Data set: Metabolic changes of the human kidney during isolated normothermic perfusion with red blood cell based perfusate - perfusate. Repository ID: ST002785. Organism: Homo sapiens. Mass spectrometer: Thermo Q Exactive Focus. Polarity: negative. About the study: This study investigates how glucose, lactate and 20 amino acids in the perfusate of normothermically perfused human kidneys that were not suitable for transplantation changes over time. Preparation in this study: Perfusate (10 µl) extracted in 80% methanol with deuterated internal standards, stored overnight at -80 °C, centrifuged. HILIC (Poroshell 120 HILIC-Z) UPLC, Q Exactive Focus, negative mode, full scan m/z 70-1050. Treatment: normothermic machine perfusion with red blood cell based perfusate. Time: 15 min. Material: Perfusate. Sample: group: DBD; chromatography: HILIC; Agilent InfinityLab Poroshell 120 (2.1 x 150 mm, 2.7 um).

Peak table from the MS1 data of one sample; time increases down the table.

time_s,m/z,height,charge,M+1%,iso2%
161,390.140,1.3e5,-,-,-
162,113.061,4.7e4,-,-,-
163,392.137,4.3e4,-,-,-
163,159.050,6.6e4,-,-,-
163,249.063,4.3e4,-,-,-
164,159.155,7.4e4,-,-,-
164,159.048,5.8e4,-,-,-
166,159.157,5.4e4,-,-,-
167,171.052,7.9e4,-,-,-
168,240.058,3.2e4,-,-,-
169,325.055,5.5e4,-,-,-
169,241.052,1.5e5,-,-,-
170,145.087,3.6e4,-,-,-
171,263.099,3.3e4,-,-,-
172,128.017,3.7e4,-,-,-
172,124.991,1.3e5,-,-,-
173,151.061,1.6e5,-,-,-
174,90.019,2.7e5,-,-,-
175,141.011,3.7e4,-,-,-
176,221.039,3.2e4,-,-,-
177,135.073,3.1e4,-,-,-
178,243.062,1.9e5,1,12,-
178,552.132,1.8e5,-,-,-
178,233.039,5.8e4,-,-,-
178,355.042,3.6e4,-,-,-
178,516.156,2.0e5,1,27,-
178,230.990,1.1e5,-,-,-
178,216.961,7.0e4,-,-,-
178,329.190,4.6e4,-,-,-
178,232.987,4.3e4,-,-,-
178,330.091,3.4e4,-,-,-
179,306.057,5.0e4,-,-,-
179,239.021,3.2e4,-,-,-
180,355.116,3.3e4,-,-,-
181,554.129,7.4e4,1,29,-
181,553.135,5.2e4,-,-,-
181,163.840,2.6e5,-,-,-
181,280.042,1.8e5,-,-,-
182,319.139,1.1e5,-,-,-
182,176.859,5.4e4,-,-,-
